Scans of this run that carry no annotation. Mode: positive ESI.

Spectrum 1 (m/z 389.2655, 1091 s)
    129.0727/29
    130.0665/2
    245.1424/1
    269.2459/1
    315.2178/100
    315.8802/6
    319.1904/9
    333.1801/4
    343.2106/10
    371.2605/2

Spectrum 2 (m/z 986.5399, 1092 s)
    251.2632/2
    285.1757/4
    325.2130/3
    327.1810/6
    457.3678/2
    535.3503/2
    609.4238/2
    611.2714/2
    623.3871/3
    665.4835/2
    685.3743/5
    707.5495/2
    725.5458/2
    726.6680/2
    741.4478/8
    759.4860/11
    777.5018/2
    801.4761/2
    819.5251/10
    857.4903/3
    873.5148/2
    895.4163/2
    926.5770/4
    927.6142/7
    951.5380/22
    968.7624/6
    969.5698/100
    970.9138/2

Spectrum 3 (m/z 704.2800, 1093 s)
    148.9591/4
    149.9353/1
    184.0403/7
    199.0488/6
    200.0476/4
    235.0656/9
    236.0578/6
    383.1071/10
    384.1237/13
    401.2229/1
    433.2028/2
    434.1684/3
    451.1711/1
    452.2718/2
    469.2128/6
    470.2412/11
    531.1510/3
    532.1545/6
    538.2979/2
    617.2656/14
    618.2584/100
    619.4259/1
    668.2505/2
    685.7473/1
    686.4393/9
    687.4727/3

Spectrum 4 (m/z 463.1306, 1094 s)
    196.9954/21
    279.2307/9
    309.3084/8
    333.0883/9
    335.1206/7
    351.2718/9
    360.2629/9
    361.2684/8
    363.4456/11
    372.2564/12
    381.2675/17
    389.2403/87
    390.2101/9
    393.2463/8
    406.3531/10
    407.2198/96
    417.3258/45
    419.2922/22
    420.2646/41
    425.3629/7
    427.3469/26
    430.4542/11
    431.3226/29
    433.4035/9
    435.3315/32
    445.1807/100
    446.1778/33
    454.8014/21

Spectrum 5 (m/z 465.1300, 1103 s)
    133.1305/6
    171.1078/100
    172.1060/60
    177.0801/4
    211.0733/2
    244.3024/2
    271.2169/13
    283.1439/25
    315.3473/7
    347.2135/3
    353.2571/2
    367.0358/3
    383.2982/5
    391.1798/23
    395.1841/9
    405.3150/3
    409.2320/33
    419.3825/15
    421.3510/8
    427.4266/4
    429.3806/11
    435.4154/3
    437.2320/4
    446.5072/7
    447.3875/54
    448.3324/84
    449.1979/3
    451.0914/2

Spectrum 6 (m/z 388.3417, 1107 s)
    101.0458/2
    129.0572/100
    203.0417/2
    229.1014/3
    230.0985/6
    269.2376/4
    286.2343/3
    315.2233/16
    319.2166/3
    332.2227/3
    343.3033/2
    352.3163/2
    353.2841/1
    370.1728/6
    371.2061/10

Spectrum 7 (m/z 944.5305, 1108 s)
    419.3093/9
    437.1777/9
    493.3553/10
    535.1912/12
    543.2165/9
    549.3297/66
    604.3521/8
    617.4647/9
    658.5035/9
    661.4718/11
    683.5754/11
    684.6974/26
    703.4716/43
    741.5367/10
    793.5045/29
    804.4025/12
    808.7135/21
    815.0818/9
    833.5444/64
    846.4646/10
    853.5479/11
    870.6171/13
    882.6592/8
    888.4911/18
    900.6798/14
    909.5178/13
    926.5847/100
    927.5533/63

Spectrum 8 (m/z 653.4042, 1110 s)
    184.0956/24
    233.0898/6
    259.1109/23
    283.2405/6
    291.1998/6
    335.0811/48
    336.2935/4
    341.3555/7
    361.2647/5
    377.2148/22
    391.1229/77
    468.4572/5
    485.3712/5
    493.4036/21
    510.2270/5
    529.4771/10
    530.4223/7
    541.1868/11
    593.4521/5
    597.3228/78
    598.2565/5
    617.3820/5
    618.3503/7
    623.5314/10
    635.3622/100
    636.4574/38
    638.5933/4
    644.0397/4

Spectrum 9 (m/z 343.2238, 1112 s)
    175.1404/3
    177.1392/3
    229.1147/3
    231.1413/5
    233.1216/7
    240.1866/43
    241.1107/6
    243.2222/4
    259.1415/6
    269.1650/8
    273.1271/7
    282.2639/4
    283.1990/4
    285.2480/4
    286.2258/12
    287.1562/43
    297.2260/11
    299.1492/7
    301.1956/10
    307.2360/21
    311.2503/6
    315.2201/81
    324.2521/14
    325.2275/100
    326.1467/8
    327.0025/15
    334.0289/3
    343.2199/22

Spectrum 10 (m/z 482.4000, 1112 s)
    95.0857/1
    103.0395/1
    104.1066/2
    133.0858/100
    151.0963/2
    177.1122/29
    184.0725/1
    195.1225/8
    221.1386/2
    239.1487/8
    283.1752/48
    339.2910/4
    340.2923/3
    341.2928/13
    382.2181/1
    418.3412/1

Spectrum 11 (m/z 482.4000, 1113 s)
    283.1621/45
    339.2596/2
    340.2726/1
    341.2668/10
    426.2610/1
    464.4788/6
    465.3777/100

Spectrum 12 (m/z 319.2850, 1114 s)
    89.0502/15
    95.0783/1
    99.0981/1
    106.0632/2
    107.0646/3
    121.1166/1
    123.0626/2
    133.0265/19
    135.0985/1
    137.0645/1
    149.1269/2
    151.0300/100
    163.1442/1
    165.1297/1
    205.1573/1
    207.1210/1
    221.1398/2
    231.2192/1
    235.2591/1
    249.0955/4
    257.1930/23
    261.2381/2
    263.2191/3
    273.1800/2
    275.2890/1
    277.2155/1
    283.2179/1
    301.2315/30

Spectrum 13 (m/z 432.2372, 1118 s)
    270.2274/25
    279.2050/4
    288.3563/4
    311.3021/3
    315.3011/4
    317.3308/4
    320.0450/4
    320.8989/16
    322.8944/11
    331.3338/4
    343.1439/3
    344.0839/7
    361.2782/15
    362.2705/4
    372.3524/4
    375.2922/4
    376.2102/11
    386.3412/7
    396.2822/5
    397.3352/5
    400.2173/37
    401.3867/14
    402.2919/30
    413.3686/17
    414.2607/46
    415.2469/100
    416.0398/43
    422.9789/7

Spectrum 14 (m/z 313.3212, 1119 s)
    129.0313/1
    183.0536/3
    201.0954/2
    239.1963/2
    257.1619/6
    267.2055/4
    268.2369/100
    268.8747/6
    271.1484/11
    285.1499/1
    295.2152/10

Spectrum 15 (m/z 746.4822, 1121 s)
    183.9986/36
    184.9910/1
    272.2246/2
    291.1552/3
    335.2939/2
    359.2659/1
    491.3726/2
    543.2213/4
    559.3462/2
    561.2952/11
    599.3491/63
    603.5878/1
    605.5509/44
    606.2305/1
    617.3191/100
    618.0579/3
    655.3815/59
    673.3286/38
    674.5332/1
    685.5720/1
    690.4090/1
    703.5643/2
    710.5977/1
    711.4787/61
    712.5453/2
    728.3058/11
    729.6213/25
    731.0174/3

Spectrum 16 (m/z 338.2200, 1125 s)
    161.0302/6
    163.1795/1
    174.0423/17
    175.0484/3
    176.0714/3
    184.1247/1
    188.1298/2
    226.2185/1
    254.1918/1
    267.1072/2
    268.1933/1
    281.1109/100
    282.1254/82
    301.2302/2
    302.2656/8
    303.2611/9
    310.2978/1
    319.2498/7
    320.2784/27
    321.2700/20
    323.1758/74
    324.1054/2

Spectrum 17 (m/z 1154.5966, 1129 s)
    285.1713/5
    325.1674/10
    327.1906/7
    419.2381/25
    457.2541/3
    475.2601/7
    569.3713/9
    609.3741/18
    611.4943/3
    621.4131/3
    647.4496/2
    699.5019/3
    701.4702/3
    703.4720/20
    741.5071/20
    759.4543/26
    833.4261/8
    835.5059/6
    853.5432/17
    875.5882/3
    893.5721/9
    985.6985/6
    987.6250/37
    1003.6431/26
    1025.5797/34
    1043.6002/72
    1119.6339/49
    1137.6287/100

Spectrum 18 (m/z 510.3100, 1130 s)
    184.0177/15
    184.9593/1
    247.0547/4
    367.2954/23
    368.2999/26
    369.2785/100
    370.1260/2
    492.3617/15
    493.3488/4

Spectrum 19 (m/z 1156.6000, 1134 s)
    325.1838/8
    328.3184/6
    419.3735/14
    420.3108/10
    475.4080/8
    569.3240/7
    610.3744/9
    611.4185/7
    613.1310/9
    703.4008/14
    704.4491/14
    705.4899/10
    742.4564/8
    759.4521/10
    760.5562/18
    761.4941/11
    835.4641/15
    855.5250/17
    985.6268/8
    987.0922/11
    989.6249/38
    1005.5899/11
    1026.8896/6
    1027.7273/30
    1044.6293/8
    1045.6823/66
    1121.6663/64
    1139.7542/100

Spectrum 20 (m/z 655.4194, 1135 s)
    184.0249/10
    185.0446/1
    255.1912/1
    259.1406/18
    298.3046/2
    455.2910/1
    543.3690/3
    581.3701/13
    599.3334/30
    600.3851/1
    601.4196/1
    637.4297/100
    638.1031/9

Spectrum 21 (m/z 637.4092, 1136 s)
    184.0331/1
    188.0534/3
    203.0896/10
    219.1351/2
    259.1404/100
    260.1928/1
    379.2513/2
    419.2548/1
    581.3792/18

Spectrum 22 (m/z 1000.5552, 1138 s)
    263.1315/2
    265.2370/5
    291.2131/2
    325.2086/4
    327.2471/4
    339.9406/2
    457.3126/10
    475.3580/11
    477.4333/2
    549.3602/100
    569.3331/4
    609.4197/4
    672.2250/2
    708.3683/2
    740.7476/4
    741.4446/53
    759.4538/54
    793.4687/17
    807.6312/2
    833.5090/47
    854.6229/2
    862.6494/2
    944.6458/3
    956.6174/2
    965.4177/32
    982.5187/15
    983.6959/7
    993.1825/3

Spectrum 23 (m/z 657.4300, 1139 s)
    184.0298/2
    259.1452/4
    260.2389/3
    261.1865/5
    298.3202/2
    299.2538/4
    341.2885/10
    349.3230/3
    357.1778/4
    379.2643/2
    516.3170/4
    580.8657/2
    583.4803/7
    587.3893/2
    597.5197/4
    598.6277/3
    599.4634/3
    600.3700/5
    601.3403/14
    611.4357/8
    613.3571/2
    621.4254/2
    622.4400/4
    627.3809/8
    639.3483/100
    640.2630/32
    641.2957/3
    648.3516/3

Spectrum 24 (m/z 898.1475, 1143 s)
    339.9623/14
    496.1253/3
    524.0942/100
    524.8719/4
    542.0989/13
    637.5124/2
    638.5220/1
    879.6740/1
    881.0101/11
    881.6602/1

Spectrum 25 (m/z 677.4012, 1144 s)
    184.0333/47
    185.0817/5
    377.2869/15
    399.2930/9
    604.4913/5
    607.5184/5
    617.4657/75
    618.4402/5
    621.5996/6
    631.4302/6
    641.4530/7
    647.4013/17
    659.3956/42
    660.4830/100

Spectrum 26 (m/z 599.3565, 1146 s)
    184.0753/4
    215.1716/4
    259.0887/21
    288.2581/4
    299.1824/4
    313.3001/29
    319.3255/4
    339.2899/6
    341.3109/5
    441.3313/7
    457.3972/9
    461.0486/7
    466.5308/5
    470.2728/10
    526.3812/4
    536.4033/4
    539.4621/6
    540.6304/5
    543.2275/52
    553.3928/7
    554.3782/4
    563.5067/14
    564.5051/4
    569.3846/7
    571.4806/5
    581.3290/100
    582.2595/92
    590.5288/24

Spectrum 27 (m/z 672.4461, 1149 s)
    177.0464/2
    221.1551/1
    265.1637/2
    285.3299/2
    309.1163/3
    329.2692/2
    353.2227/1
    459.2755/28
    531.3797/2
    567.4976/1
    574.5099/1
    611.5382/2
    612.4883/1
    613.3558/10
    616.3921/2
    636.2309/1
    637.4129/2
    654.1895/11
    655.4877/100
    656.3036/2

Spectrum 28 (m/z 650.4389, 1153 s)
    183.9783/100
    185.0073/1
    259.1828/1
    307.2125/23
    439.3076/1
    496.3150/1
    509.3974/1
    576.3994/2
    615.4822/2
    631.8484/3
    632.7366/10
    633.4645/60

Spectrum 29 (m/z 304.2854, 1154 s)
    74.1001/8
    102.0719/13
    109.1158/2
    122.0475/20
    136.1799/2
    191.2206/3
    192.1435/3
    193.0542/3
    212.2245/18
    233.2316/2
    234.1141/3
    241.2501/2
    242.2492/100
    243.2089/6
    244.2469/6
    247.1404/28
    248.1562/33
    249.0025/2
    256.2493/17
    257.2401/13
    258.2181/30
    261.2874/2
    268.2808/3
    269.3299/2
    271.2764/2
    285.2341/13
    286.2191/37
    287.1856/34

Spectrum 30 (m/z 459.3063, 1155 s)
    205.1469/3
    219.0716/5
    233.1102/3
    264.1189/8
    270.2724/2
    278.1560/2
    288.2811/2
    290.0774/32
    292.1586/6
    298.3547/3
    308.1490/6
    311.1547/33
    325.1678/37
    336.2025/4
    339.1789/25
    353.2093/12
    366.2491/36
    367.2592/6
    383.2362/100
    385.1795/3
    395.3413/2
    396.2634/71
    399.2310/2
    403.1646/63
    413.2739/9
    423.2641/4
    441.2936/19
    442.2720/33

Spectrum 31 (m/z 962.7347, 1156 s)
    231.1203/17
    233.1879/12
    289.2805/8
    347.2682/6
    349.2548/4
    405.2231/5
    407.3405/6
    465.3870/5
    483.5344/3
    523.5489/3
    541.4161/3
    639.4316/6
    662.5854/4
    700.5171/3
    702.5782/9
    731.4697/3
    759.6572/4
    821.6419/3
    827.3972/4
    877.3725/3
    881.6792/3
    887.8342/4
    893.7086/3
    925.9321/3
    926.5936/3
    927.5835/4
    944.7316/22
    945.8053/100

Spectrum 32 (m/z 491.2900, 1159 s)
    137.0742/1
    165.0014/1
    183.0537/9
    193.1220/17
    197.0714/1
    221.0909/38
    239.1053/25
    339.2703/2
    351.2678/1
    361.2269/1
    379.1454/2
    385.2859/2
    389.2721/3
    391.2525/2
    399.1911/5
    407.2556/2
    417.2264/28
    421.2722/8
    435.2179/100
    436.2129/1
    445.4218/2
    447.3186/14
    455.3027/22
    463.2957/2
    473.2659/74
    474.3838/2
    482.4674/5

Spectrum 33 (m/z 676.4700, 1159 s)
    104.1065/1
    119.0854/26
    120.0887/7
    124.9995/2
    133.0651/2
    167.9963/1
    184.0731/100
    265.1731/1
    377.2307/1
    416.1301/1
    527.2736/1
    589.3088/1
    625.5485/1
    659.1188/1

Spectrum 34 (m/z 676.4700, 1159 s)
    184.0233/58
    259.1759/3
    279.0414/3
    313.2690/2
    414.1988/2
    477.2003/3
    490.4268/2
    491.2541/3
    513.3491/3
    528.3701/3
    529.3616/7
    545.3037/14
    546.2947/81
    547.3361/68
    563.3699/7
    564.2867/30
    584.4406/3
    585.3790/16
    601.4925/5
    602.4002/51
    603.3815/100
    604.7252/2
    620.4342/3
    640.4706/2
    641.4384/29
    658.3914/22
    659.4285/90
    660.0778/3

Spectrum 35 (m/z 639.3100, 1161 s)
    147.1167/2
    148.1200/1
    163.1116/2
    219.1742/64
    239.0467/2
    240.0499/1
    259.1689/4
    260.1726/3
    337.0234/8
    338.0269/6
    339.0285/4
    365.1952/3
    393.0858/10
    394.0892/13
    395.0915/8
    421.2581/3
    469.1180/3
    470.1209/7
    471.1230/6
    525.1801/10
    526.1836/42
    527.1862/46
    527.3002/13
    581.2433/6
    582.2463/60
    583.2488/100
    583.3618/21
    639.3126/9

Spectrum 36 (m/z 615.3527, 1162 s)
    203.2170/2
    259.1491/25
    313.3495/2
    327.3430/3
    331.3269/2
    341.3722/2
    409.2881/3
    415.3349/4
    416.3211/3
    442.3556/2
    479.2498/3
    486.4108/3
    517.4711/3
    541.3082/4
    555.2778/2
    559.3023/13
    569.4395/3
    572.3920/2
    579.4158/5
    580.3245/3
    581.6705/2
    585.3679/7
    587.4472/2
    597.3425/100
    598.4417/27
    599.0782/2
    600.1051/2
    606.2985/4

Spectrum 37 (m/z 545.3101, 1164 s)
    137.0492/2
    183.0757/3
    195.1438/1
    197.1077/3
    207.0320/3
    209.1136/4
    210.1930/1
    235.0441/6
    253.0581/6
    263.1964/1
    291.1235/4
    309.1800/5
    323.1477/5
    360.2291/1
    415.1637/1
    433.1810/6
    471.3019/10
    475.3940/1
    485.3263/4
    486.3247/2
    489.2430/30
    499.5551/1
    509.4049/2
    510.5796/1
    517.3693/8
    526.5270/2
    527.3132/100
    528.3803/28

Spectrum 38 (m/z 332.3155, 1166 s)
    88.1028/1
    91.1244/2
    118.0864/3
    119.0751/1
    122.0286/87
    136.0450/8
    212.2306/3
    233.2023/1
    240.2065/18
    242.2872/2
    244.2295/3
    252.2745/1
    261.2377/1
    262.2750/1
    270.2770/5
    271.2473/3
    272.1677/2
    275.1529/3
    276.1671/2
    284.2822/100
    285.2858/2
    288.2688/4
    295.2629/2
    296.2344/7
    313.2500/10
    314.2630/71
    315.1682/7
    332.3126/71

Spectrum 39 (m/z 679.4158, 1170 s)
    184.0682/29
    401.2702/29
    619.4927/9
    649.5198/10
    660.5388/8
    661.4862/51
    662.4475/100

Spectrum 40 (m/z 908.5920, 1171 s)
    253.0989/9
    272.2909/14
    283.0958/11
    299.2177/9
    311.3150/11
    341.3160/11
    342.2188/9
    473.3994/13
    546.3377/8
    580.5728/12
    596.4296/9
    637.4704/11
    638.5195/12
    648.6251/43
    649.4318/8
    650.6811/13
    705.7623/14
    722.0431/9
    723.5553/13
    767.6026/10
    789.2460/8
    848.5811/13
    852.5009/16
    864.5609/14
    872.7514/19
    873.6104/49
    890.6899/100
    891.6386/58

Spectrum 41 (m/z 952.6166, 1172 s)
    265.1090/5
    283.2748/6
    315.0656/8
    423.3243/7
    638.4446/6
    685.4784/5
    692.4857/11
    729.6669/6
    739.5604/10
    764.6887/5
    767.3212/7
    811.6121/10
    813.2971/8
    825.6996/12
    831.6515/5
    834.4822/12
    846.7440/7
    867.6254/26
    891.6738/8
    892.5952/5
    893.5345/6
    896.5737/26
    908.5270/7
    917.5136/21
    924.4623/6
    934.6198/100
    935.7255/45
    940.1879/11

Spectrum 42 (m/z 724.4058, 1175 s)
    233.1540/2
    259.3028/2
    300.0282/2
    361.2543/26
    364.2360/100
    473.3690/4
    493.4241/2
    539.4892/3
    581.3774/3
    583.5359/8
    588.4860/5
    618.1934/2
    626.4913/8
    637.3513/4
    647.5566/3
    664.5781/3
    665.4530/3
    668.4007/9
    675.4727/7
    681.5857/7
    688.9255/3
    689.6215/3
    690.6378/8
    692.4802/5
    693.9905/9
    694.6246/13
    706.5367/45
    707.4854/24

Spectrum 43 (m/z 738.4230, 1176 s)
    184.0408/13
    233.2335/5
    307.2650/10
    361.3312/9
    378.3802/10
    471.2227/8
    496.4301/8
    553.5473/5
    590.6773/7
    597.5635/17
    604.5402/22
    637.4058/87
    639.2979/6
    640.5193/15
    651.4821/5
    668.4271/4
    679.5363/5
    682.3801/12
    685.6535/8
    694.5699/5
    695.4673/7
    702.5038/9
    703.5240/8
    715.6449/5
    720.4268/100
    721.6046/64
    728.3910/5
    729.7910/5

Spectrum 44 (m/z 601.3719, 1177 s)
    183.0513/5
    184.1557/3
    201.0690/35
    255.2053/9
    265.2541/4
    319.3210/6
    339.3716/3
    341.3201/10
    351.1946/17
    369.2933/4
    381.2599/5
    383.2564/3
    395.3163/3
    401.2345/40
    455.2740/20
    480.9897/7
    527.4568/3
    529.2738/25
    541.4417/3
    544.3717/4
    545.4166/14
    565.4230/7
    566.3017/4
    571.3582/100
    582.6600/3
    583.4123/35
    584.4145/32
    592.9777/16

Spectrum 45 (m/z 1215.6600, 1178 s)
    419.2361/12
    493.2382/8
    518.9891/7
    535.4485/11
    536.2906/16
    579.1757/5
    610.4321/5
    612.4841/7
    703.2961/13
    704.4283/28
    778.5056/6
    819.4749/38
    820.4786/100
    853.5767/7
    854.5239/12
    903.3969/8
    951.4330/5
    987.9823/24
    988.6609/68
    1064.5798/27
    1094.5428/7
    1104.5692/97
    1105.5579/8
    1145.0419/6
    1156.8009/7
    1180.7644/5
    1197.8042/11
    1198.6591/10

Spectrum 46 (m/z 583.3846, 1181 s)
    163.1116/5
    219.1743/100
    240.0517/1
    337.0235/3
    338.0274/5
    339.0299/4
    365.1974/1
    393.0856/2
    394.0891/5
    395.0921/6
    470.1188/2
    471.1248/6
    526.1837/5
    527.1863/27
    527.3008/8

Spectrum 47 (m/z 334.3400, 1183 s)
    91.0843/9
    92.0690/4
    240.2774/40
    241.2791/100
    242.2889/4
    285.3043/4
    315.3007/3

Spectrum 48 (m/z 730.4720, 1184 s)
    183.0440/6
    183.9960/2
    201.0518/7
    255.1165/39
    313.2098/65
    392.2842/3
    401.1917/14
    455.2349/58
    455.8837/3
    513.3547/100
    529.2693/4
    583.4017/4
    641.4026/9
    659.3897/9
    712.5702/4
    713.4746/20

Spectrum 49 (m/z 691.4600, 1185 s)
    183.9753/3
    313.2127/5
    321.2154/3
    342.3635/4
    364.9518/4
    505.5129/5
    506.2985/10
    544.3474/8
    561.1800/24
    562.2839/100
    563.2911/4
    569.6428/6
    570.5766/12
    579.4228/4
    599.3812/4
    600.3900/23
    616.3823/3
    617.5644/19
    618.3807/80
    638.5366/5
    655.7851/4
    656.5200/5
    660.6353/9
    661.5617/4
    673.3116/14
    674.3922/22
    682.5394/97
    691.4592/13

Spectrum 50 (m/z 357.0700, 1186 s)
    111.0799/3
    125.0951/4
    129.0835/3
    211.1588/37
    229.2156/3
    233.1421/11
    245.1336/3
    247.2167/4
    267.0053/37
    267.9862/47
    268.9839/100
    270.0111/4
    271.0603/4
    273.1845/4
    285.0610/5
    286.0592/7
    286.9972/15
    296.2672/35
    297.1219/5
    300.1653/3
    301.1756/14
    311.3024/3
    315.3079/4
    329.2284/8
    338.2881/7
    339.2330/29
    340.2672/9
    341.0822/11

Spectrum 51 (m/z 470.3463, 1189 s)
    226.2050/2
    244.2840/1
    260.0805/2
    270.2287/47
    271.1826/2
    288.2499/10
    298.3521/2
    304.3246/2
    309.2302/1
    316.2489/3
    368.3098/1
    383.0854/2
    384.0992/3
    385.1759/2
    413.0997/4
    414.0975/20
    415.0244/2
    426.3534/2
    432.3071/5
    434.3242/3
    442.3423/1
    451.4426/4
    452.3528/100
    453.3216/10
    461.0940/2
    461.8872/2

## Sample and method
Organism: Homo sapiens
MS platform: LTQ Orbitrap Velos
Study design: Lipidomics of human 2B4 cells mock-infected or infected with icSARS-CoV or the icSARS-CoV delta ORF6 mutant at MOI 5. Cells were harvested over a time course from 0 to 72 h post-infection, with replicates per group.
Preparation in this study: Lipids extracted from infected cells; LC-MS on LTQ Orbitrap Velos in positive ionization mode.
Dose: MOI 5
Material: cells
Strain: 2B4
Method: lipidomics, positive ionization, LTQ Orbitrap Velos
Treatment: icSARS-CoV infection
Time: 72 h post-infection
Data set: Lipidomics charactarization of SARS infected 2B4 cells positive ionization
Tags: proteomics
Accession: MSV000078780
